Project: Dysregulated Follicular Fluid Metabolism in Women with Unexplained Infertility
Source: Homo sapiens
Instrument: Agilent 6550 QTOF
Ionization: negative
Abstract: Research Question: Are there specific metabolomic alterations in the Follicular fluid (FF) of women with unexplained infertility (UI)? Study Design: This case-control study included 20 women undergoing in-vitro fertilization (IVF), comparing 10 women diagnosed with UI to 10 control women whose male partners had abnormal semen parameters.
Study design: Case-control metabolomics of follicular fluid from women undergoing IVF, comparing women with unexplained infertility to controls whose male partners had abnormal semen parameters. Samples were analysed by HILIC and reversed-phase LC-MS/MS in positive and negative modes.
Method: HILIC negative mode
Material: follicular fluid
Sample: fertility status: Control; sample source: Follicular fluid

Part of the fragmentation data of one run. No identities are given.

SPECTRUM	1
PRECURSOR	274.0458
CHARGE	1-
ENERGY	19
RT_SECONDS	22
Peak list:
moz:106.9668 h:1000; moz:130.9884 h:529; moz:140.9926 h:778; moz:150.9958 h:373; moz:160.0661 h:467; moz:161.0419 h:964; moz:162.0018 h:405; moz:175.0581 h:388;
moz:192.9332 h:342; moz:192.9877 h:484; moz:202.0451 h:1000; moz:203.0549 h:855; moz:213.0195 h:622; moz:214.1087 h:377; moz:220.0542 h:414; moz:236.9793 h:446;
moz:257.9085 h:592; moz:259.0729 h:840

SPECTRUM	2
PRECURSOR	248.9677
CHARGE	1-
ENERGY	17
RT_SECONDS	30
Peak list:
moz:119.0138 h:11; moz:167.0076 h:10; moz:248.9679 h:1000

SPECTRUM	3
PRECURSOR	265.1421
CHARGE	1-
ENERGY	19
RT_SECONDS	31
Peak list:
moz:115.0478 h:11; moz:134.0232 h:47; moz:135.0245 h:7; moz:150.0091 h:16; moz:150.8803 h:28; moz:165.0246 h:13; moz:194.0388 h:20; moz:196.9795 h:26;
moz:207.0853 h:13; moz:208.0643 h:15; moz:214.9806 h:56; moz:216.9814 h:23; moz:223.0394 h:40; moz:265.1421 h:1000

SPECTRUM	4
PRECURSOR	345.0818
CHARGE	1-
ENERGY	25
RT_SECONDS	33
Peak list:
moz:119.0140 h:1000; moz:120.0135 h:146; moz:152.8681 h:113; moz:154.9928 h:182; moz:156.9756 h:182; moz:190.9869 h:179; moz:213.9761 h:209; moz:228.9689 h:137;
moz:245.0602 h:109; moz:245.0890 h:619; moz:248.9652 h:712; moz:273.0860 h:122; moz:274.8426 h:193; moz:286.9912 h:110; moz:293.0579 h:191; moz:300.1641 h:144;
moz:304.9725 h:126; moz:325.9532 h:179

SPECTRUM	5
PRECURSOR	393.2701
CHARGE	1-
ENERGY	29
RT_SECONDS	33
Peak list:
moz:113.0336 h:81; moz:114.9954 h:91; moz:116.9790 h:90; moz:135.0450 h:80; moz:135.9895 h:91; moz:149.9962 h:102; moz:183.0058 h:85; moz:191.0085 h:249;
moz:240.9788 h:122; moz:270.9761 h:93; moz:286.9795 h:83; moz:294.9680 h:139; moz:319.1246 h:88; moz:325.2621 h:76; moz:333.9818 h:93; moz:337.1955 h:117;
moz:339.1916 h:1000; moz:373.9716 h:147

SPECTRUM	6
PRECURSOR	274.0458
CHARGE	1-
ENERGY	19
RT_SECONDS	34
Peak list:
moz:102.0069 h:575; moz:117.9110 h:649; moz:119.9768 h:400; moz:125.0212 h:510; moz:150.0090 h:510; moz:150.9059 h:256; moz:166.0506 h:295; moz:170.9819 h:820;
moz:178.9635 h:429; moz:190.9866 h:409; moz:195.9842 h:268; moz:202.0500 h:1000; moz:205.1456 h:668; moz:220.9852 h:806; moz:233.0665 h:424; moz:247.0320 h:291;
moz:254.0201 h:281; moz:254.9366 h:334

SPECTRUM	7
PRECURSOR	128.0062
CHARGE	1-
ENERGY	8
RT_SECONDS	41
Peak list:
moz:126.9009 h:418; moz:128.0036 h:1000

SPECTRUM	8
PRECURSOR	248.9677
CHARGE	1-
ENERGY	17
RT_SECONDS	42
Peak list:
moz:147.0248 h:8; moz:165.0157 h:10; moz:205.1539 h:20; moz:248.9671 h:1000

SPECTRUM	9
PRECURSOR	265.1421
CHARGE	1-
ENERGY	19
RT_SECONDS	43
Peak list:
moz:111.0016 h:20; moz:118.1569 h:20; moz:136.0184 h:19; moz:147.0386 h:22; moz:163.0540 h:59; moz:164.9799 h:28; moz:170.9821 h:38; moz:172.0033 h:44;
moz:178.9833 h:32; moz:193.0458 h:27; moz:214.9857 h:18; moz:216.9873 h:51; moz:224.0704 h:29; moz:227.0195 h:45; moz:228.9861 h:55; moz:248.9732 h:41;
moz:249.0048 h:27; moz:265.1407 h:1000

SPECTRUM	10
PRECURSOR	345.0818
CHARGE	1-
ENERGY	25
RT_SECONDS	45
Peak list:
moz:115.0475 h:95; moz:119.0141 h:1000; moz:120.0129 h:139; moz:123.0049 h:123; moz:163.0135 h:95; moz:174.9935 h:95; moz:188.0185 h:130; moz:210.9714 h:126;
moz:212.9687 h:98; moz:230.9685 h:95; moz:245.0882 h:151; moz:246.0971 h:114; moz:248.9662 h:429; moz:273.0836 h:96; moz:274.9760 h:144; moz:294.0775 h:91;
moz:304.9853 h:200; moz:324.9859 h:91

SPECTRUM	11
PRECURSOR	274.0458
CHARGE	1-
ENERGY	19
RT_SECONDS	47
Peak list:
moz:117.0091 h:626; moz:129.9872 h:237; moz:146.0189 h:402; moz:160.9617 h:181; moz:174.0455 h:447; moz:174.9935 h:247; moz:188.9698 h:158; moz:189.9792 h:262;
moz:195.0121 h:249; moz:195.0965 h:340; moz:202.0486 h:1000; moz:213.9713 h:409; moz:214.9805 h:234; moz:217.1030 h:207; moz:234.0082 h:232; moz:237.0005 h:254;
moz:248.0016 h:166; moz:250.0928 h:292

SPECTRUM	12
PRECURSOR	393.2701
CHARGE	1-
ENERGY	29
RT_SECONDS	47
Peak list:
moz:102.9934 h:273; moz:118.9876 h:260; moz:148.9830 h:327; moz:154.9839 h:229; moz:159.9952 h:284; moz:204.9908 h:240; moz:214.0381 h:292; moz:228.1964 h:311;
moz:252.0208 h:346; moz:264.9855 h:479; moz:270.0148 h:250; moz:274.0099 h:238; moz:280.0617 h:238; moz:290.9809 h:226; moz:320.0583 h:229; moz:337.1936 h:304;
moz:339.1880 h:1000; moz:375.0069 h:244

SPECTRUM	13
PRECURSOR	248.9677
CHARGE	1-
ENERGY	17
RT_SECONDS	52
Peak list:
moz:112.0828 h:6; moz:134.0475 h:21; moz:228.9859 h:13; moz:248.9676 h:1000

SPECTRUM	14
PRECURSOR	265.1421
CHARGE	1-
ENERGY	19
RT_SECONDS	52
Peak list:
moz:105.0491 h:17; moz:108.9838 h:18; moz:112.9727 h:38; moz:114.9851 h:12; moz:167.0574 h:28; moz:168.0039 h:19; moz:195.0388 h:21; moz:217.9827 h:23;
moz:221.8398 h:13; moz:222.0473 h:16; moz:238.9827 h:45; moz:240.9817 h:12; moz:246.9445 h:11; moz:249.0002 h:11; moz:265.1417 h:1000

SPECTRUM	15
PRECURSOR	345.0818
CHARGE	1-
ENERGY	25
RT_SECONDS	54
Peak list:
moz:119.0140 h:1000; moz:120.0149 h:209; moz:159.9698 h:249; moz:161.0780 h:154; moz:170.0861 h:239; moz:177.0587 h:115; moz:204.0248 h:129; moz:212.9991 h:172;
moz:245.0936 h:207; moz:248.0236 h:132; moz:248.9682 h:976; moz:257.9197 h:145; moz:258.0356 h:162; moz:269.0079 h:129; moz:276.9815 h:283; moz:290.9658 h:220;
moz:300.0006 h:132; moz:326.9913 h:117

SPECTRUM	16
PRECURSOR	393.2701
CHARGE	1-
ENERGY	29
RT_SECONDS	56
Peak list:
moz:102.9963 h:107; moz:108.8955 h:267; moz:122.9714 h:200; moz:162.9959 h:161; moz:172.9927 h:148; moz:183.0031 h:117; moz:184.0152 h:147; moz:198.0071 h:101;
moz:200.9923 h:129; moz:246.0822 h:187; moz:252.9668 h:98; moz:264.0001 h:202; moz:314.9774 h:236; moz:335.9856 h:139; moz:339.1913 h:1000; moz:353.9709 h:122;
moz:354.9543 h:109; moz:376.9732 h:118

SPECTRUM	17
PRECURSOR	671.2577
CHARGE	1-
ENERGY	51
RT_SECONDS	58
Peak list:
moz:146.0199 h:484; moz:154.9881 h:625; moz:178.0004 h:468; moz:322.9991 h:510; moz:342.9969 h:379; moz:366.9940 h:996; moz:381.9733 h:522; moz:406.8865 h:484;
moz:424.0092 h:523; moz:457.1628 h:458; moz:462.9658 h:517; moz:472.9611 h:490; moz:475.9910 h:1000; moz:483.0192 h:900; moz:489.8905 h:458; moz:530.9619 h:390;
moz:551.9749 h:431; moz:635.2782 h:911

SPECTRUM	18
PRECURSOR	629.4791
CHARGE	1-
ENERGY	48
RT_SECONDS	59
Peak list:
moz:145.0021 h:669; moz:165.0875 h:774; moz:168.9934 h:727; moz:182.9828 h:766; moz:221.9695 h:603; moz:280.0031 h:645; moz:297.2390 h:1000; moz:303.9943 h:605;
moz:342.9932 h:584; moz:344.9660 h:812; moz:375.9666 h:685; moz:376.9597 h:694; moz:378.9209 h:746; moz:393.9816 h:688; moz:414.9928 h:792; moz:426.9467 h:555;
moz:480.0372 h:577; moz:502.2990 h:563

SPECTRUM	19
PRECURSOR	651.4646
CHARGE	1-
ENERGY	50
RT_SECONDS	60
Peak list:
moz:113.9974 h:896; moz:177.9911 h:916; moz:181.0030 h:864; moz:186.9890 h:759; moz:189.8714 h:900; moz:205.9939 h:779; moz:208.1373 h:765; moz:219.0027 h:792;
moz:320.0009 h:802; moz:340.9745 h:737; moz:399.0074 h:801; moz:421.0250 h:729; moz:448.9957 h:1000; moz:449.2945 h:806; moz:453.9676 h:867; moz:465.9827 h:959;
moz:510.9232 h:955; moz:569.4484 h:796

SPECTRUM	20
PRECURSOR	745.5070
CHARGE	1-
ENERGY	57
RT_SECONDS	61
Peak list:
moz:115.0713 h:1000; moz:116.0736 h:156; moz:139.9196 h:215; moz:155.0965 h:176; moz:279.2230 h:372; moz:280.2300 h:222; moz:295.2073 h:196; moz:331.2238 h:211;
moz:381.2739 h:194; moz:501.9789 h:151; moz:507.9887 h:330; moz:559.8019 h:133; moz:593.4380 h:151; moz:594.4471 h:215; moz:595.4554 h:269; moz:661.5011 h:818;
moz:662.5125 h:381; moz:663.5230 h:232

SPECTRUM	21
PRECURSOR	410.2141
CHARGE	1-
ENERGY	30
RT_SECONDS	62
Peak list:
moz:131.9903 h:88; moz:136.0341 h:74; moz:172.0352 h:242; moz:178.9726 h:90; moz:232.1020 h:169; moz:264.0515 h:208; moz:294.9739 h:90; moz:339.1152 h:52;
moz:365.3708 h:145; moz:374.1607 h:115; moz:374.2334 h:1000; moz:375.1760 h:67; moz:375.2001 h:275; moz:375.2412 h:537; moz:376.1962 h:89; moz:376.2274 h:128;
moz:377.1959 h:170; moz:392.9036 h:120

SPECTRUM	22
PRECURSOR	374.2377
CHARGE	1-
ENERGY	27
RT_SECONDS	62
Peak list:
moz:170.8680 h:8; moz:189.0950 h:6; moz:216.0847 h:6; moz:218.9751 h:5; moz:226.9885 h:5; moz:232.0757 h:9; moz:232.1021 h:35; moz:233.1043 h:13;
moz:273.1588 h:5; moz:289.1725 h:18; moz:290.1794 h:26; moz:291.1707 h:6; moz:316.1586 h:10; moz:317.1657 h:8; moz:358.2030 h:5; moz:359.2093 h:10;
moz:374.2380 h:1000

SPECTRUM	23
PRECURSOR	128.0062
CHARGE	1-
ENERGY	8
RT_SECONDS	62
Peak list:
moz:126.9028 h:488; moz:128.0055 h:1000

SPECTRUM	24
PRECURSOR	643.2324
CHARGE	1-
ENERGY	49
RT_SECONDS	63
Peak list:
moz:137.0208 h:1000; moz:152.0441 h:192; moz:167.0668 h:388; moz:181.0098 h:412; moz:197.0384 h:265; moz:198.0365 h:127; moz:211.0579 h:726; moz:212.0584 h:175;
moz:251.1149 h:157; moz:267.1356 h:131; moz:268.1461 h:148; moz:331.1301 h:159; moz:356.0781 h:130; moz:380.1674 h:333; moz:447.1297 h:149; moz:448.9679 h:144;
moz:592.2315 h:305; moz:594.2434 h:154

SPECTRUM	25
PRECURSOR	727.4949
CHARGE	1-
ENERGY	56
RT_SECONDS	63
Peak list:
moz:111.0200 h:660; moz:112.9656 h:949; moz:119.0127 h:608; moz:139.1014 h:512; moz:184.9800 h:565; moz:205.1354 h:817; moz:211.0371 h:775; moz:254.9830 h:615;
moz:256.9943 h:557; moz:279.2107 h:514; moz:288.9937 h:1000; moz:315.0019 h:787; moz:354.1957 h:905; moz:367.0276 h:526; moz:415.2426 h:606; moz:433.0033 h:923;
moz:493.9550 h:654; moz:494.9734 h:699

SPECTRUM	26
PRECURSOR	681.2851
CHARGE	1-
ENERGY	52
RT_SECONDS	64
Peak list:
moz:111.0383 h:557; moz:156.9976 h:472; moz:171.1321 h:432; moz:184.9806 h:785; moz:263.0674 h:513; moz:266.9778 h:660; moz:285.1185 h:497; moz:286.9673 h:468;
moz:293.1702 h:585; moz:309.1677 h:1000; moz:310.1689 h:448; moz:353.9842 h:460; moz:386.9900 h:585; moz:413.0070 h:638; moz:414.9736 h:431; moz:450.9678 h:547;
moz:545.0820 h:494; moz:562.9470 h:440

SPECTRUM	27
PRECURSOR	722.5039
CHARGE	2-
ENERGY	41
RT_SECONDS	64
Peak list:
moz:112.8927 h:327; moz:115.0739 h:585; moz:116.0734 h:201; moz:248.9851 h:200; moz:326.9978 h:215; moz:385.9766 h:239; moz:461.2373 h:292; moz:485.2697 h:186;
moz:543.9420 h:239; moz:569.4411 h:245; moz:570.3895 h:183; moz:570.4452 h:795; moz:571.4480 h:221; moz:582.9680 h:222; moz:605.1061 h:200; moz:637.5109 h:611;
moz:638.5073 h:1000; moz:638.5561 h:248

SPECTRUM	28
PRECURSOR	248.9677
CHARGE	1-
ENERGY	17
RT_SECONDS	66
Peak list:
moz:159.0063 h:5; moz:205.1204 h:11; moz:205.1404 h:18; moz:206.1539 h:9; moz:221.9951 h:10; moz:228.9807 h:10; moz:248.9669 h:1000

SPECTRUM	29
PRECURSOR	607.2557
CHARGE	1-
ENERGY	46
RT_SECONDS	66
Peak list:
moz:121.9967 h:94; moz:137.0211 h:926; moz:139.0000 h:85; moz:152.0434 h:549; moz:153.0479 h:195; moz:167.0679 h:1000; moz:181.0100 h:452; moz:197.0386 h:153;
moz:199.0734 h:70; moz:211.0554 h:989; moz:211.0829 h:137; moz:212.0603 h:68; moz:236.0903 h:93; moz:316.1136 h:76; moz:348.1382 h:92; moz:380.1673 h:143;
moz:484.9635 h:73; moz:577.2117 h:181

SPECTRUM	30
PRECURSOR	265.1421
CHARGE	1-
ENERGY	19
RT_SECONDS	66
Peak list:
moz:150.9916 h:50; moz:161.0169 h:14; moz:164.9889 h:25; moz:178.9819 h:21; moz:181.0437 h:15; moz:190.9855 h:14; moz:192.0480 h:21; moz:198.0064 h:30;
moz:216.9714 h:26; moz:217.0052 h:10; moz:226.9842 h:42; moz:244.9786 h:10; moz:265.1425 h:1000

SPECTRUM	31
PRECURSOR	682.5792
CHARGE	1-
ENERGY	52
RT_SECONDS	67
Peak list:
moz:115.0699 h:329; moz:135.0289 h:377; moz:154.8798 h:328; moz:204.9863 h:501; moz:280.9833 h:780; moz:282.9766 h:522; moz:287.1514 h:572; moz:311.1315 h:472;
moz:311.1651 h:705; moz:325.0173 h:493; moz:338.0124 h:599; moz:346.0453 h:377; moz:354.9936 h:401; moz:407.9746 h:746; moz:411.9508 h:1000; moz:452.9884 h:748;
moz:480.9618 h:315; moz:493.0090 h:328

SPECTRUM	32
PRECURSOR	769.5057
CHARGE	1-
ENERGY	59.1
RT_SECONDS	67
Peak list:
moz:116.0751 h:732; moz:151.1455 h:700; moz:154.9856 h:1000; moz:224.0494 h:618; moz:265.0061 h:660; moz:286.2133 h:634; moz:343.0185 h:593; moz:371.9922 h:978;
moz:383.2800 h:659; moz:389.9551 h:644; moz:408.0374 h:903; moz:430.9781 h:884; moz:449.8447 h:766; moz:463.9928 h:657; moz:470.9414 h:604; moz:502.9962 h:755;
moz:513.9709 h:604; moz:611.9868 h:579

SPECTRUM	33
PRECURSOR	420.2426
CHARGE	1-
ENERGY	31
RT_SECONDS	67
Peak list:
moz:108.9838 h:26; moz:130.9859 h:38; moz:146.0102 h:23; moz:165.0802 h:33; moz:168.0757 h:26; moz:175.0676 h:25; moz:216.9814 h:25; moz:221.0834 h:31;
moz:273.0076 h:34; moz:287.2674 h:22; moz:290.1797 h:33; moz:291.9991 h:25; moz:374.1830 h:88; moz:374.2368 h:1000; moz:375.2416 h:353; moz:376.2402 h:45;
moz:377.1813 h:28; moz:400.9576 h:22

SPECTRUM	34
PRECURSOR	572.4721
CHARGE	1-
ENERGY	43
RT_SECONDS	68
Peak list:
moz:146.9797 h:406; moz:150.8760 h:639; moz:168.9844 h:595; moz:206.0140 h:422; moz:277.2134 h:785; moz:303.0091 h:477; moz:317.0025 h:451; moz:349.1863 h:449;
moz:364.9755 h:430; moz:376.9733 h:502; moz:389.9651 h:396; moz:434.9546 h:431; moz:435.3043 h:482; moz:436.9758 h:696; moz:445.9460 h:461; moz:448.9733 h:505;
moz:454.9693 h:1000; moz:536.5366 h:544

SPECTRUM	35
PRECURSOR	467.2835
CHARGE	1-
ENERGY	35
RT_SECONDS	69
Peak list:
moz:108.0030 h:736; moz:108.9829 h:1000; moz:111.0053 h:661; moz:113.0919 h:755; moz:170.9594 h:956; moz:232.0574 h:705; moz:252.0041 h:618; moz:301.9725 h:781;
moz:318.9194 h:719; moz:328.9714 h:575; moz:368.9314 h:790; moz:402.9687 h:647; moz:406.9778 h:753; moz:417.1719 h:794; moz:418.9767 h:720; moz:429.9666 h:770;
moz:447.9696 h:945; moz:451.0117 h:604

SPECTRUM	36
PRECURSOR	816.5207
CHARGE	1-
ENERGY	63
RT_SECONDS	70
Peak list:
moz:152.9911 h:59; moz:168.0388 h:163; moz:224.0645 h:177; moz:231.2080 h:21; moz:255.2273 h:1000; moz:256.2309 h:171; moz:259.2374 h:51; moz:277.2109 h:30;
moz:279.2271 h:592; moz:280.2300 h:99; moz:281.1922 h:21; moz:281.2414 h:226; moz:283.1996 h:20; moz:283.2600 h:122; moz:303.2265 h:365; moz:304.2290 h:57;
moz:305.2412 h:237; moz:306.2445 h:34

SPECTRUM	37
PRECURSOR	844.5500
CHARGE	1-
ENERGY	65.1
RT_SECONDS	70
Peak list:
moz:149.1288 h:32; moz:168.0390 h:179; moz:224.0625 h:107; moz:255.2271 h:51; moz:259.2364 h:57; moz:260.2373 h:40; moz:262.2547 h:31; moz:279.2263 h:100;
moz:280.2260 h:38; moz:281.2407 h:135; moz:283.2586 h:1000; moz:284.2623 h:229; moz:303.2263 h:487; moz:304.2314 h:116; moz:305.2411 h:460; moz:306.2466 h:69;
moz:307.2555 h:27; moz:309.2762 h:30

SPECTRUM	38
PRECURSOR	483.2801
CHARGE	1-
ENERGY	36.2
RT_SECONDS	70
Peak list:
moz:115.0770 h:456; moz:261.0156 h:194; moz:301.2094 h:273; moz:331.1931 h:328; moz:331.2192 h:1000; moz:334.9793 h:292; moz:366.9840 h:170; moz:399.2862 h:667

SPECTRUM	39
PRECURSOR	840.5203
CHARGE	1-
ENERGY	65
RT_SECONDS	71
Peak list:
moz:121.0985 h:37; moz:147.1121 h:54; moz:168.0388 h:265; moz:177.0678 h:33; moz:224.0644 h:227; moz:242.0744 h:42; moz:255.2279 h:1000; moz:256.2294 h:113;
moz:259.2372 h:71; moz:279.2259 h:153; moz:281.2419 h:238; moz:282.2452 h:63; moz:283.2582 h:318; moz:303.2260 h:298; moz:304.2250 h:54; moz:305.2425 h:59;
moz:327.2252 h:92; moz:329.2431 h:70

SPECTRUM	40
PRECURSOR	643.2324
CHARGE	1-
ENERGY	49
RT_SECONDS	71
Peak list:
moz:138.0062 h:962; moz:152.0383 h:360; moz:238.0201 h:609; moz:251.1146 h:762; moz:284.9848 h:120; moz:331.9972 h:1000; moz:337.3286 h:573; moz:390.9872 h:841;
moz:439.9848 h:478; moz:442.9857 h:423; moz:447.1233 h:543; moz:481.9619 h:878; moz:486.9817 h:338; moz:494.9650 h:216; moz:495.9830 h:406; moz:542.9688 h:114;
moz:584.9498 h:254; moz:608.2438 h:246

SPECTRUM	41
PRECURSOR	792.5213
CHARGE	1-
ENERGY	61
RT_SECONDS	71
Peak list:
moz:168.0390 h:68; moz:224.0642 h:44; moz:255.2273 h:666; moz:256.2302 h:94; moz:279.2268 h:1000; moz:280.2303 h:159; moz:281.2423 h:358; moz:282.2453 h:48;
moz:283.2578 h:38

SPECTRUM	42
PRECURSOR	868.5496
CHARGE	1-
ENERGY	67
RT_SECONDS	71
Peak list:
moz:105.0670 h:41; moz:121.1007 h:45; moz:123.1246 h:36; moz:152.9875 h:28; moz:168.0378 h:196; moz:205.1958 h:42; moz:224.0618 h:96; moz:255.2260 h:62;
moz:279.2265 h:34; moz:281.2405 h:101; moz:283.2585 h:1000; moz:284.2603 h:117; moz:303.2233 h:79; moz:305.2408 h:35; moz:309.2704 h:82; moz:329.2468 h:117;
moz:331.2555 h:70; moz:490.3219 h:34

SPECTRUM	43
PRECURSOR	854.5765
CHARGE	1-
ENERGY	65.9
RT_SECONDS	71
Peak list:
moz:152.9913 h:59; moz:168.0391 h:197; moz:177.0869 h:27; moz:224.0626 h:93; moz:255.2272 h:32; moz:259.2376 h:33; moz:279.2276 h:129; moz:280.2256 h:45;
moz:281.2419 h:37; moz:283.2577 h:1000; moz:284.2621 h:174; moz:303.2265 h:395; moz:304.2265 h:74; moz:305.2417 h:484; moz:306.2451 h:73; moz:307.2555 h:59;
moz:309.2737 h:81; moz:331.2554 h:41

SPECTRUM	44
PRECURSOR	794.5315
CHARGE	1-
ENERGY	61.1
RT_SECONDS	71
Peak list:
moz:168.0390 h:89; moz:224.0654 h:82; moz:255.2273 h:733; moz:256.2294 h:165; moz:257.2332 h:30; moz:258.2348 h:12; moz:266.0300 h:11; moz:279.1820 h:18;
moz:279.2277 h:628; moz:280.2290 h:163; moz:281.2424 h:1000; moz:282.2447 h:169; moz:283.2559 h:86; moz:284.2649 h:18; moz:303.2238 h:27; moz:305.2418 h:31

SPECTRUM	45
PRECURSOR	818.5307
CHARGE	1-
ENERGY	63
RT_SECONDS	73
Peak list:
moz:152.9918 h:24; moz:168.0387 h:121; moz:224.0637 h:47; moz:255.2269 h:254; moz:256.2297 h:80; moz:257.2296 h:17; moz:279.2273 h:1000; moz:280.2314 h:130;
moz:281.2430 h:249; moz:282.2462 h:43; moz:283.2579 h:331; moz:284.2596 h:50; moz:303.2257 h:49; moz:304.2306 h:27; moz:305.2423 h:217; moz:306.2462 h:38;
moz:307.2541 h:37; moz:308.2601 h:12

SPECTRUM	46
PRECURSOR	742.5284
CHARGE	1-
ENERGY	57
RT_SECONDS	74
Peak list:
moz:101.0187 h:16; moz:168.0398 h:108; moz:224.0656 h:38; moz:225.0678 h:19; moz:246.9994 h:18; moz:255.2272 h:755; moz:256.2321 h:122; moz:257.2293 h:33;
moz:279.2271 h:1000; moz:280.1841 h:22; moz:280.2293 h:165; moz:281.1972 h:38; moz:281.2429 h:675; moz:282.2438 h:97; moz:309.9856 h:14; moz:328.9903 h:23;
moz:478.9775 h:14; moz:513.9944 h:20

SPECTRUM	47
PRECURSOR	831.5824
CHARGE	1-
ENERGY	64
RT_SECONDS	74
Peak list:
moz:168.0383 h:184; moz:224.0650 h:95; moz:255.2258 h:165; moz:269.2339 h:63; moz:269.2477 h:59; moz:279.2267 h:1000; moz:280.2299 h:488; moz:281.2398 h:809;
moz:282.2460 h:263; moz:283.2574 h:673; moz:284.2622 h:353; moz:285.2636 h:52; moz:303.2313 h:72; moz:304.2287 h:50; moz:305.2415 h:86; moz:307.2604 h:47;
moz:308.2618 h:66; moz:309.2719 h:137

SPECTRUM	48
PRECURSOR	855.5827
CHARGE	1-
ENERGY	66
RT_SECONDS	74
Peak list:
moz:152.9919 h:45; moz:168.0379 h:298; moz:224.0637 h:127; moz:225.0656 h:52; moz:259.2355 h:56; moz:279.2286 h:349; moz:281.2387 h:90; moz:283.2581 h:1000;
moz:284.2609 h:281; moz:285.2610 h:70; moz:303.2266 h:185; moz:304.2298 h:158; moz:305.1933 h:58; moz:305.2424 h:847; moz:306.2437 h:209; moz:307.2563 h:189;
moz:309.2711 h:143; moz:331.2553 h:42

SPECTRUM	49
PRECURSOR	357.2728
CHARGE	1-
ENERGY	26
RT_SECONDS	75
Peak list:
moz:141.0835 h:449; moz:152.0335 h:872; moz:154.9881 h:381; moz:159.0631 h:758; moz:165.1633 h:493; moz:172.9963 h:376; moz:195.1317 h:423; moz:254.9839 h:471;
moz:264.0001 h:470; moz:266.9502 h:378; moz:280.9728 h:427; moz:287.2627 h:469; moz:296.9926 h:670; moz:299.0003 h:430; moz:311.2256 h:725; moz:318.9754 h:459;
moz:338.9742 h:442; moz:357.2695 h:1000

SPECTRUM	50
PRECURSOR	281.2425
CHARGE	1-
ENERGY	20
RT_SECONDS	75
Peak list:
moz:110.0520 h:16; moz:146.9819 h:13; moz:167.1158 h:7; moz:169.1175 h:6; moz:196.0079 h:8; moz:202.9990 h:5; moz:221.0005 h:10; moz:233.9783 h:5;
moz:243.0044 h:17; moz:253.0360 h:12; moz:261.9844 h:13; moz:265.2077 h:9; moz:269.0821 h:13; moz:281.2429 h:1000

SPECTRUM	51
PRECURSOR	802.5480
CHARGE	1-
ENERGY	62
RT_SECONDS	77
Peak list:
moz:123.9430 h:28; moz:126.1415 h:18; moz:152.9882 h:27; moz:168.0398 h:179; moz:170.1224 h:18; moz:224.0641 h:104; moz:255.2270 h:621; moz:256.2308 h:154;
moz:279.1748 h:47; moz:279.2270 h:1000; moz:280.2307 h:188; moz:281.2424 h:491; moz:282.2460 h:53; moz:303.2261 h:48; moz:305.2225 h:24; moz:306.2495 h:21;
moz:352.0148 h:18; moz:407.9745 h:24

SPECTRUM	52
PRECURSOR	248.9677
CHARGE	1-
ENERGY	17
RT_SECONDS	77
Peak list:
moz:106.0362 h:16; moz:108.9865 h:9; moz:186.0040 h:8; moz:206.0041 h:13; moz:222.9929 h:12; moz:228.9825 h:9; moz:230.9799 h:5; moz:238.0398 h:10;
moz:248.9666 h:1000

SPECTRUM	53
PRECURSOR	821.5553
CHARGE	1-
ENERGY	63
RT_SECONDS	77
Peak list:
moz:111.0420 h:22; moz:168.0376 h:224; moz:169.0428 h:39; moz:224.0662 h:73; moz:255.2268 h:127; moz:256.2283 h:47; moz:257.2339 h:23; moz:279.2271 h:1000;
moz:280.2299 h:446; moz:281.2422 h:434; moz:282.2448 h:138; moz:283.2581 h:667; moz:284.2603 h:180; moz:305.2432 h:49; moz:306.2443 h:38; moz:307.2547 h:54;
moz:308.2628 h:37; moz:309.2705 h:45

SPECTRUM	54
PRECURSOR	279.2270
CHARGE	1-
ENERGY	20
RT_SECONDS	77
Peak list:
moz:112.9776 h:59; moz:115.0468 h:43; moz:127.0029 h:20; moz:128.0776 h:23; moz:142.0760 h:6; moz:152.0036 h:17; moz:154.9921 h:22; moz:166.1263 h:41;
moz:182.9885 h:48; moz:194.9663 h:28; moz:201.0104 h:54; moz:203.1404 h:14; moz:204.9908 h:46; moz:228.9860 h:36; moz:262.9871 h:15; moz:279.2271 h:1000

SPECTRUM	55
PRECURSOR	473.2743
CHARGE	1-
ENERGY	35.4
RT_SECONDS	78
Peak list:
moz:117.8424 h:9; moz:171.0956 h:9; moz:185.1174 h:17; moz:205.1556 h:124; moz:206.1568 h:14; moz:251.9763 h:12; moz:267.1073 h:16; moz:279.2190 h:9;
moz:281.2428 h:16; moz:290.9694 h:10; moz:297.2390 h:20; moz:374.4560 h:9; moz:443.1633 h:11; moz:443.2205 h:10; moz:457.1847 h:11; moz:457.2428 h:93;
moz:458.2516 h:32; moz:473.2731 h:1000

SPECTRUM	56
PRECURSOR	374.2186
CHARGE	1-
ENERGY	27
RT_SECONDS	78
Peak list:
moz:100.0738 h:196; moz:101.0564 h:350; moz:123.0565 h:180; moz:149.0552 h:251; moz:232.1012 h:1000; moz:234.1094 h:255; moz:234.9786 h:193; moz:239.2304 h:212;
moz:240.9814 h:330; moz:242.9771 h:191; moz:268.8480 h:342; moz:283.2672 h:205; moz:287.1982 h:185; moz:291.1785 h:349; moz:304.0500 h:195; moz:325.9658 h:206;
moz:326.9772 h:189; moz:335.9681 h:184

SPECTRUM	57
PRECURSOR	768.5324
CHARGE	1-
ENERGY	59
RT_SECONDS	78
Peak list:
moz:152.9915 h:22; moz:168.0387 h:293; moz:224.0633 h:50; moz:253.2130 h:22; moz:255.2273 h:1000; moz:256.2312 h:188; moz:257.2320 h:49; moz:261.2147 h:18;
moz:279.1878 h:53; moz:279.2272 h:463; moz:280.2303 h:90; moz:281.2412 h:154; moz:282.2452 h:24; moz:283.2569 h:236; moz:284.2575 h:42; moz:305.2399 h:93;
moz:307.2595 h:40; moz:431.2895 h:17

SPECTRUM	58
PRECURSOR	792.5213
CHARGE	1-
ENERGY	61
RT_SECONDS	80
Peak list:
moz:152.9936 h:12; moz:168.0381 h:191; moz:209.8553 h:10; moz:224.0648 h:69; moz:255.2275 h:732; moz:256.2319 h:83; moz:257.2358 h:17; moz:279.2274 h:1000;
moz:280.2297 h:190; moz:281.2429 h:506; moz:282.2465 h:62; moz:283.2613 h:20; moz:303.2279 h:11

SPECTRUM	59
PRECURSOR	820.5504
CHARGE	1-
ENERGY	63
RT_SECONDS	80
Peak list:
moz:152.9919 h:19; moz:168.0390 h:306; moz:169.0433 h:15; moz:224.0640 h:66; moz:255.2275 h:78; moz:256.2331 h:16; moz:279.2274 h:1000; moz:280.2306 h:171;
moz:281.2076 h:13; moz:281.2428 h:226; moz:282.2444 h:51; moz:283.2588 h:473; moz:284.2628 h:84; moz:305.2441 h:74; moz:306.2426 h:15; moz:307.2548 h:38;
moz:308.2638 h:15; moz:309.2764 h:30

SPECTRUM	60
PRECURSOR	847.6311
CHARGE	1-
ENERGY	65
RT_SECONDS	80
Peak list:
moz:168.0393 h:1000; moz:169.0407 h:52; moz:224.0657 h:21; moz:255.2257 h:26; moz:279.2275 h:29; moz:280.2281 h:10; moz:281.2417 h:21; moz:283.2562 h:57;
moz:284.2620 h:38; moz:305.2423 h:79; moz:306.2422 h:14; moz:307.2600 h:28; moz:308.2599 h:21; moz:309.2738 h:19; moz:473.2740 h:24; moz:474.2764 h:18;
moz:797.6382 h:16; moz:798.6526 h:15
